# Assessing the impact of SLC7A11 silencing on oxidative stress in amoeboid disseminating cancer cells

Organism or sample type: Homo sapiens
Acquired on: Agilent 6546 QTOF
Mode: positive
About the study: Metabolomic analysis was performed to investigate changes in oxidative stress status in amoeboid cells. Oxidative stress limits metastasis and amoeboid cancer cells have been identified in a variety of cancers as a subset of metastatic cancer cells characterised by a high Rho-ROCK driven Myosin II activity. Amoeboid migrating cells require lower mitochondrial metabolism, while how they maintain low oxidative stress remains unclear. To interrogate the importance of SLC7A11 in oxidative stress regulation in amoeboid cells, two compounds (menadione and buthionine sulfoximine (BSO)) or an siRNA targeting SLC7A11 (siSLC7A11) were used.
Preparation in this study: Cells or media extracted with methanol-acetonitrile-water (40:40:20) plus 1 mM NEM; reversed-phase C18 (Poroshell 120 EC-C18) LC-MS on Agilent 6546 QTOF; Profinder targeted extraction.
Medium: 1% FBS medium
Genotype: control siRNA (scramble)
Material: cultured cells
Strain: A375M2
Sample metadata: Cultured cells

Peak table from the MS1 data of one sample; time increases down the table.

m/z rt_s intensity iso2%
343.223 1165 5.2e3 -
231.136 1166 1.5e4 -
570.363 1166 1.3e4 -
343.129 1166 8.7e3 -
435.196 1167 2.3e4 -
128.061 1167 1.7e4 -
291.192 1167 1.6e4 -
521.203 1167 1.5e4 -
259.131 1167 1.5e4 -
413.191 1167 1.5e4 -
219.173 1167 1.3e4 -
171.116 1167 1.3e4 -
129.069 1167 1.2e4 -
589.250 1167 1.0e4 -
423.248 1167 6.1e3 -
383.180 1167 5.3e3 -
245.152 1168 1.6e4 -
482.321 1168 1.2e4 -
406.254 1168 7.1e3 -
298.309 1168 6.4e3 -
518.841 1168 6.4e3 -
677.367 1168 5.6e3 -
341.264 1168 5.6e3 -
415.207 1169 2.2e4 -
584.484 1169 1.6e4 -
283.281 1169 1.5e4 -
445.311 1169 1.1e4 -
795.540 1169 7.1e3 -
661.314 1169 6.5e3 -
416.280 1169 6.4e3 -
788.379 1169 6.3e3 -
526.285 1169 6.3e3 -
415.296 1169 5.2e3 -
600.264 1170 2.2e4 -
564.335 1170 2.0e4 -
1013.689 1170 1.2e4 -
285.093 1170 1.1e4 -
573.242 1170 9.6e3 -
504.303 1170 9.2e3 -
400.394 1170 7.0e3 -
